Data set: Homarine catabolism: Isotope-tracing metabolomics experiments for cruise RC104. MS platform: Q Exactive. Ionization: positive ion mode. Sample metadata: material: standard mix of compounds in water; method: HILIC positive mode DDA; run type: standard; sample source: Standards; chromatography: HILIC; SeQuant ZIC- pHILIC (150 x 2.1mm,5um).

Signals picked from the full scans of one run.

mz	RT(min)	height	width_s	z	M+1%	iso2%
191.139	3.76	2.6e4	32	-	-	-
147.084	3.76	1.7e4	28	-	-	-
140.082	3.76	1.0e4	15	-	-	-
228.207	3.76	9.5e3	56	-	-	-
160.010	3.76	8.8e3	8	-	-	-
225.196	3.76	8.6e3	24	-	-	-
294.206	3.76	7.2e3	10	-	-	-
122.071	3.76	6.5e3	33	-	-	-
61.040	3.78	2.5e4	48	-	-	-
271.924	3.78	2.4e4	30	-	-	-
188.943	3.78	1.6e4	22	-	-	-
115.039	3.78	1.3e4	22	-	-	-
259.089	3.78	1.2e4	11	-	-	-
422.128	3.78	1.1e4	11	-	-	-
375.976	3.78	1.0e4	14	-	-	-
334.310	3.78	7.7e3	17	-	-	-
184.181	3.78	7.1e3	84	-	-	-
139.087	3.78	6.9e3	14	-	-	-
224.903	3.78	6.8e3	8	-	-	-
268.154	3.78	6.6e3	45	-	-	-
341.152	3.81	1.5e4	18	-	-	-
354.002	3.81	1.4e4	17	-	-	-
179.064	3.81	7.3e3	124	-	-	-
421.110	3.81	6.9e3	14	-	-	-
124.103	3.81	6.6e3	21	-	-	-
366.878	3.83	1.2e4	12	-	-	-
352.900	3.83	1.0e4	8	-	-	-
108.068	3.83	9.5e3	72	-	-	-
427.389	3.83	9.0e3	14	-	-	-
103.956	3.83	7.6e3	19	-	-	-
212.164	3.83	7.3e3	11	-	-	-
79.042	3.83	7.0e3	39	-	-	-
73.040	3.83	5.9e3	37	-	-	-
398.034	3.85	1.1e4	25	-	-	-
262.143	3.85	8.8e3	21	-	-	-
209.154	3.85	7.0e3	13	-	-	-
300.289	3.85	6.8e3	43	-	-	-
124.041	3.88	1.5e4	7	-	-	-
150.027	3.88	9.2e3	17	-	-	-
245.971	3.88	8.6e3	23	-	-	-
83.101	3.88	7.3e3	35	-	-	-
150.175	3.90	1.9e4	7	-	-	-
170.129	3.90	8.3e3	77	-	-	-
142.052	3.90	7.3e3	58	-	-	-
67.030	3.90	7.0e3	83	-	-	-
113.071	3.90	7.0e3	124	-	-	-
208.929	3.92	2.1e4	28	-	-	-
295.000	3.92	1.6e4	25	-	-	-
287.898	3.92	9.1e3	27	-	-	-
358.201	3.92	7.1e3	31	-	-	-
94.547	3.92	6.9e3	44	-	-	-
170.096	3.92	6.0e3	14	-	-	-
151.123	3.92	5.8e3	32	-	-	-
156.102	3.94	7.6e3	13	-	-	-
210.058	3.94	6.0e3	13	-	-	-
229.191	3.94	5.9e3	55	-	-	-
230.037	3.97	9.2e3	14	-	-	-
213.093	3.97	6.2e3	20	-	-	-
83.021	3.99	1.3e4	28	-	-	-
150.112	3.99	8.4e3	37	-	-	-
298.974	3.99	7.3e3	12	-	-	-
116.071	4.02	1.0e4	34	-	-	-
143.154	4.04	1.2e4	102	-	-	-
235.067	4.04	8.1e3	23	-	-	-
347.305	4.04	6.7e3	50	-	-	-
198.025	4.04	5.7e3	22	-	-	-
245.113	4.07	2.4e4	33	-	-	-
113.035	4.07	1.7e4	18	-	-	-
86.097	4.07	1.1e4	98	-	-	-
216.023	4.07	8.3e3	6	-	-	-
170.117	4.07	6.1e3	30	-	-	-
172.972	4.11	7.0e3	23	-	-	-
168.069	4.14	1.8e4	51	-	-	-
154.118	4.14	6.8e3	51	-	-	-
316.188	4.16	7.3e3	61	-	-	-
193.095	4.16	6.3e3	74	-	-	-
162.907	4.19	1.1e4	53	-	-	-
213.094	4.19	7.9e3	32	-	-	-
392.287	4.19	7.7e3	22	-	-	-
146.925	4.19	6.3e3	7	-	-	-
163.933	4.21	7.8e3	22	-	-	-
131.043	4.24	1.0e4	45	-	-	-
353.352	4.24	6.3e3	29	-	-	-
190.957	4.24	5.9e3	24	-	-	-
322.910	4.26	6.1e3	45	-	-	-
168.946	4.29	1.4e4	45	-	-	-
120.972	4.29	1.3e4	40	-	-	-
171.138	4.31	7.6e3	66	-	-	-
238.180	4.31	5.9e3	28	-	-	-
197.128	4.34	1.0e4	60	-	-	-
184.920	4.36	7.2e3	29	-	-	-
234.918	4.39	8.0e3	43	-	-	-
216.066	4.39	6.5e3	47	-	-	-
210.058	4.39	6.0e3	35	-	-	-
123.941	4.44	1.7e4	58	-	-	-
159.076	4.44	1.7e4	26	-	-	-
202.216	4.44	8.1e3	37	-	-	-
247.884	4.44	6.9e3	45	-	-	-
146.925	4.44	6.3e3	23	-	-	-
188.027	4.44	6.1e3	34	-	-	-
122.006	4.46	1.5e4	61	-	-	-
184.889	4.46	8.2e3	47	-	-	-
191.111	4.48	1.8e4	51	-	-	-
294.206	4.48	7.2e3	34	-	-	-
208.918	4.48	6.1e3	42	-	-	-
93.034	4.51	8.7e3	55	-	-	-
144.065	4.51	7.3e3	26	-	-	-
281.149	4.56	2.5e4	41	-	-	-
400.887	4.56	1.3e4	47	-	-	-
160.901	4.56	8.2e3	54	-	-	-
404.032	4.56	8.1e3	41	-	-	-
180.102	4.56	7.7e3	96	-	-	-
385.361	4.56	6.7e3	67	-	-	-
98.080	4.56	5.9e3	21	-	-	-
377.145	4.56	5.8e3	16	-	-	-
172.060	4.58	1.6e4	29	-	-	-
341.036	4.58	7.0e3	40	-	-	-
203.956	4.58	6.4e3	38	-	-	-
166.975	4.58	5.9e3	50	-	-	-
319.054	4.61	2.0e4	54	-	-	-
152.071	4.61	1.5e4	31	-	-	-
232.937	4.61	8.7e3	32	-	-	-
277.922	4.61	8.4e3	47	-	-	-
213.931	4.61	6.4e3	37	-	-	-
232.963	4.61	6.0e3	40	-	-	-
148.993	4.63	2.0e4	51	-	-	-
212.033	4.63	1.1e4	50	-	-	-
358.201	4.63	6.7e3	20	-	-	-
213.094	4.63	6.2e3	10	-	-	-
133.063	4.65	1.9e4	13	-	-	-
147.959	4.65	1.7e4	55	-	-	-
195.123	4.65	1.0e4	34	-	-	-
83.021	4.68	1.2e4	23	-	-	-
313.143	4.68	9.9e3	146	-	-	-
137.984	4.68	9.1e3	67	-	-	-
209.052	4.68	8.6e3	67	-	-	-
148.034	4.68	6.0e3	51	-	-	-
216.096	4.70	1.3e4	64	-	-	-
84.067	4.70	6.1e3	27	-	-	-
352.259	4.70	5.9e3	38	-	-	-
394.352	4.70	5.7e3	17	-	-	-
192.944	4.73	1.7e4	50	-	-	-
128.071	4.73	1.3e4	49	-	-	-
117.102	4.73	8.3e3	147	-	-	-
109.084	4.73	5.7e3	70	-	-	-
189.207	4.75	1.9e4	75	-	-	-
106.972	4.75	8.5e3	57	-	-	-
203.106	4.75	6.5e3	27	-	-	-
82.049	4.75	6.2e3	50	-	-	-
149.117	4.75	6.0e3	23	-	-	-
261.007	4.75	5.9e3	7	-	-	-
188.957	4.75	5.8e3	14	-	-	-
225.084	4.77	8.1e3	20	-	-	-
128.082	4.77	7.5e3	64	-	-	-
231.929	4.77	6.2e3	47	-	-	-
366.373	4.77	6.2e3	38	-	-	-
166.980	4.77	6.1e3	68	-	-	-
331.100	4.77	5.9e3	7	-	-	-
156.102	4.77	5.7e3	44	-	-	-
284.294	4.80	8.2e3	57	-	-	-
149.117	4.80	7.1e3	17	-	-	-
340.348	4.80	6.8e3	52	-	-	-
272.258	4.80	6.3e3	13	-	-	-
131.162	4.80	6.2e3	81	-	-	-
237.196	4.80	6.1e3	42	-	-	-
330.065	4.80	5.9e3	10	-	-	-
268.333	4.82	1.3e4	9	-	-	-
83.100	4.82	9.9e3	10	-	-	-
292.223	4.82	6.8e3	36	-	-	-
163.075	4.82	6.7e3	70	-	-	-
261.143	4.82	5.7e3	26	-	-	-
202.216	4.85	9.0e3	66	-	-	-
147.076	4.85	8.1e3	36	-	-	-
181.170	4.85	6.7e3	57	-	-	-
318.300	4.85	5.7e3	27	-	-	-
147.984	4.87	7.6e3	75	-	-	-
324.930	4.87	7.0e3	10	-	-	-
213.139	4.87	6.5e3	60	-	-	-
255.926	4.89	1.4e4	20	-	-	-
260.939	4.89	7.2e3	23	-	-	-
264.159	4.89	6.1e3	74	-	-	-
175.108	4.92	1.7e4	33	-	-	-
213.093	4.92	1.1e4	24	-	-	-
154.086	4.92	1.1e4	91	-	-	-
98.080	4.92	6.7e3	27	-	-	-
294.206	4.92	6.3e3	39	-	-	-
140.107	4.92	6.2e3	36	-	-	-
158.096	4.92	6.1e3	14	-	-	-
212.164	4.92	5.9e3	13	-	-	-
194.967	4.94	2.7e4	36	-	-	-
68.050	4.94	2.1e4	63	-	-	-
263.028	4.94	1.9e4	37	-	-	-
265.104	4.94	1.2e4	14	-	-	-
278.202	4.94	1.1e4	35	-	-	-
334.310	4.94	9.2e3	91	-	-	-
156.138	4.94	7.1e3	108	-	-	-
294.100	4.94	6.7e3	30	-	-	-
213.159	4.94	6.0e3	23	-	-	-
230.175	4.94	6.0e3	10	-	-	-
267.120	4.96	1.5e4	21	-	-	-
286.104	4.96	9.6e3	41	-	-	-
422.071	4.96	9.3e3	14	-	-	-
210.941	4.96	9.1e3	35	-	-	-
96.064	4.96	8.1e3	86	-	-	-
158.986	4.96	7.9e3	81	-	-	-
371.081	4.96	7.3e3	19	-	-	-
166.086	4.96	6.7e3	42	-	-	-
330.263	4.96	6.7e3	14	-	-	-
284.294	4.96	6.4e3	13	-	-	-
208.191	4.96	5.9e3	14	-	-	-
129.066	4.99	2.1e4	43	-	-	-
186.185	4.99	8.5e3	134	-	-	-
227.154	4.99	8.4e3	77	-	-	-
79.042	4.99	6.3e3	19	-	-	-
436.160	5.01	1.4e4	23	-	-	-
149.013	5.01	9.9e3	111	-	-	-
312.032	5.01	8.3e3	20	-	-	-
213.146	5.01	7.0e3	118	-	-	-
206.190	5.01	6.7e3	46	-	-	-
125.082	5.01	6.4e3	23	-	-	-
372.077	5.04	2.2e4	36	-	-	-
461.181	5.04	1.4e4	24	-	-	-
160.062	5.04	1.1e4	33	-	-	-
156.971	5.04	9.6e3	39	-	-	-
275.117	5.04	8.8e3	35	-	-	-
268.185	5.04	8.2e3	42	-	-	-
266.088	5.04	6.3e3	27	-	-	-
83.066	5.06	1.8e4	30	-	-	-
269.241	5.06	1.5e4	16	-	-	-
266.973	5.06	1.5e4	19	-	-	-
400.089	5.06	1.4e4	24	-	-	-
213.999	5.06	1.3e4	33	-	-	-
217.158	5.06	9.1e3	71	-	-	-
238.180	5.06	9.1e3	57	-	-	-
305.992	5.06	8.5e3	19	-	-	-
610.183	5.06	7.7e3	43	-	-	-
211.169	5.06	7.0e3	50	-	-	-
260.023	5.08	1.1e4	17	-	-	-
214.122	5.08	9.9e3	20	-	-	-
259.169	5.08	9.9e3	63	-	-	-
195.122	5.08	8.9e3	13	-	-	-
87.056	5.08	8.5e3	43	-	-	-
109.051	5.08	7.5e3	27	-	-	-
153.050	5.08	7.5e3	85	-	-	-
82.866	5.08	6.2e3	13	-	-	-
316.284	5.08	5.7e3	16	-	-	-
326.010	5.11	1.7e4	23	-	-	-
94.547	5.11	9.1e3	30	-	-	-
337.329	5.11	7.2e3	13	-	-	-
597.083	5.11	6.7e3	10	-	-	-
368.042	5.11	6.6e3	17	-	-	-
465.098	5.11	6.0e3	9	-	-	-
288.054	5.13	2.0e4	23	-	-	-
267.872	5.13	1.8e4	13	-	-	-
256.060	5.13	1.7e4	19	-	-	-
511.250	5.13	1.5e4	13	-	-	-
156.069	5.13	1.4e4	21	-	-	-
176.035	5.13	1.4e4	20	-	-	-
349.086	5.13	1.2e4	19	-	-	-
111.039	5.13	1.2e4	53	-	-	-
83.021	5.13	1.2e4	16	-	-	-
255.067	5.13	1.1e4	20	-	-	-
578.227	5.13	1.0e4	10	-	-	-
357.185	5.13	8.7e3	14	-	-	-
450.054	5.13	8.1e3	16	-	-	-
237.196	5.13	7.0e3	13	-	-	-
125.090	5.13	6.8e3	74	-	-	-
178.072	5.13	6.4e3	23	-	-	-
414.193	5.16	1.8e4	14	-	-	-
188.024	5.16	1.4e4	68	-	-	-
418.946	5.16	1.2e4	24	-	-	-
83.101	5.16	1.2e4	16	-	-	-
215.033	5.16	1.2e4	22	-	-	-
666.311	5.16	1.1e4	9	-	-	-
288.956	5.16	1.1e4	21	-	-	-
372.183	5.16	1.0e4	13	-	-	-
272.037	5.16	1.0e4	19	-	-	-
391.117	5.16	9.9e3	20	-	-	-
128.038	5.16	7.2e3	13	-	-	-
151.086	5.16	7.0e3	108	-	-	-
442.022	5.16	6.8e3	13	-	-	-
181.163	5.16	6.5e3	74	-	-	-
91.123	5.16	6.0e3	19	-	-	-
102.067	5.16	5.8e3	26	-	-	-
142.086	5.16	5.8e3	33	-	-	-
264.978	5.18	2.0e4	20	-	-	-
384.219	5.18	1.9e4	12	-	-	-
88.022	5.18	7.5e3	33	-	-	-
163.075	5.18	7.0e3	27	-	-	-
73.040	5.18	6.7e3	47	-	-	-
555.151	5.18	6.7e3	14	-	-	-
544.200	5.18	6.5e3	17	-	-	-
353.352	5.18	6.3e3	63	-	-	-
366.062	5.21	1.5e4	37	-	-	-
434.919	5.21	6.7e3	12	-	-	-
142.052	5.21	6.6e3	59	-	-	-
427.389	5.21	6.4e3	87	-	-	-
371.363	5.21	5.9e3	33	-	-	-
157.097	5.23	6.2e3	34	-	-	-
195.123	5.25	8.9e3	13	-	-	-
521.124	5.25	7.4e3	17	-	-	-
174.185	5.25	6.0e3	34	-	-	-
358.201	5.28	8.7e3	30	-	-	-
286.033	5.28	8.7e3	40	-	-	-
147.984	5.28	7.5e3	43	-	-	-
124.076	5.28	7.3e3	51	-	-	-
132.993	5.28	6.7e3	17	-	-	-
300.289	5.28	5.8e3	10	-	-	-
73.065	5.30	6.4e3	12	-	-	-
341.270	5.30	6.4e3	10	-	-	-
323.269	5.30	5.8e3	47	-	-	-
498.048	5.30	5.7e3	10	-	-	-
308.015	5.35	9.6e3	21	-	-	-
154.047	5.37	7.6e3	32	-	-	-
158.081	5.37	6.6e3	64	-	-	-
413.209	5.42	9.7e3	24	-	-	-
327.945	5.42	9.6e3	16	-	-	-
143.048	5.42	9.2e3	81	-	-	-
268.154	5.42	6.2e3	16	-	-	-
304.869	5.44	1.1e4	16	-	-	-
167.154	5.44	6.3e3	24	-	-	-
343.982	5.46	8.9e3	20	-	-	-
351.021	5.46	6.9e3	19	-	-	-
131.081	5.46	5.8e3	70	-	-	-
273.968	5.51	6.6e3	23	-	-	-
213.910	5.54	2.6e4	20	-	-	-
177.123	5.54	1.5e4	33	-	-	-
225.975	5.54	6.7e3	26	-	-	-
367.058	5.56	8.5e3	21	-	-	-
122.071	5.56	7.4e3	24	-	-	-
96.064	5.56	7.1e3	43	-	-	-
83.047	5.56	6.3e3	30	-	-	-
280.937	5.56	6.2e3	23	-	-	-
170.117	5.56	6.0e3	50	-	-	-
245.025	5.59	8.7e3	17	-	-	-
361.890	5.61	1.0e4	20	-	-	-
166.980	5.61	6.4e3	37	-	-	-
219.047	5.63	6.8e3	9	-	-	-
89.060	5.63	6.3e3	46	-	-	-
138.044	5.66	2.3e4	9	-	-	-
408.042	5.66	1.2e4	19	-	-	-
431.118	5.66	7.8e3	27	-	-	-
237.196	5.66	7.6e3	37	-	-	-
392.287	5.68	7.7e3	105	-	-	-
257.861	5.68	6.9e3	24	-	-	-
325.923	5.68	6.0e3	15	-	-	-
166.086	5.68	5.8e3	24	-	-	-
188.857	5.71	1.5e4	23	-	-	-
163.075	5.71	7.2e3	13	-	-	-
158.096	5.71	6.9e3	52	-	-	-
192.003	5.71	6.1e3	30	-	-	-
268.154	5.71	5.8e3	17	-	-	-
261.007	5.73	1.0e4	19	-	-	-
192.944	5.73	8.6e3	17	-	-	-
284.294	5.73	5.8e3	40	-	-	-
163.061	5.76	2.5e4	28	-	-	-
133.069	5.76	1.3e4	23	-	-	-
384.966	5.76	1.2e4	23	-	-	-
162.099	5.76	6.1e3	28	-	-	-
138.475	5.78	2.0e4	21	-	-	-
138.024	5.78	1.1e4	18	-	-	-
228.232	5.78	9.3e3	125	-	-	-
171.138	5.78	7.7e3	41	-	-	-
94.547	5.78	7.1e3	45	-	-	-
352.259	5.78	6.5e3	28	-	-	-
272.258	5.78	6.0e3	14	-	-	-
114.055	5.80	7.4e3	31	-	-	-
343.054	5.80	6.6e3	11	-	-	-
147.959	5.80	6.5e3	14	-	-	-
141.138	5.82	6.6e3	124	-	-	-
334.310	5.85	7.9e3	8	-	-	-
125.082	5.85	7.1e3	34	-	-	-
138.085	5.87	1.7e4	8	-	-	-
106.972	5.87	7.0e3	38	-	-	-
73.040	5.87	6.7e3	14	-	-	-
289.175	5.90	8.8e3	10	-	-	-
125.071	5.92	2.4e4	43	-	-	-
148.004	5.92	1.4e4	29	-	-	-
123.941	5.92	9.3e3	33	-	-	-
231.028	5.92	7.5e3	7	-	-	-
385.361	5.92	6.5e3	26	-	-	-
209.165	5.92	5.8e3	10	-	-	-
353.352	5.94	7.8e3	11	-	-	-
159.030	5.94	7.4e3	50	-	-	-
126.077	5.96	1.9e4	17	-	-	-
379.021	5.96	1.8e4	25	-	-	-
475.297	5.96	1.0e4	30	-	-	-
172.097	5.96	1.0e4	11	-	-	-
198.112	5.96	6.8e3	33	-	-	-
83.056	5.99	1.7e4	69	-	-	-
253.023	5.99	1.7e4	29	-	-	-
124.043	5.99	1.5e4	7	-	-	-
440.053	5.99	1.4e4	12	-	-	-
379.009	5.99	1.4e4	11	-	-	-
139.049	5.99	1.1e4	31	-	-	-
316.284	5.99	7.5e3	45	-	-	-
114.066	5.99	7.5e3	44	-	-	-
140.021	5.99	7.0e3	14	-	-	-
101.108	6.01	2.4e4	26	-	-	-
320.049	6.01	2.3e4	29	-	-	-
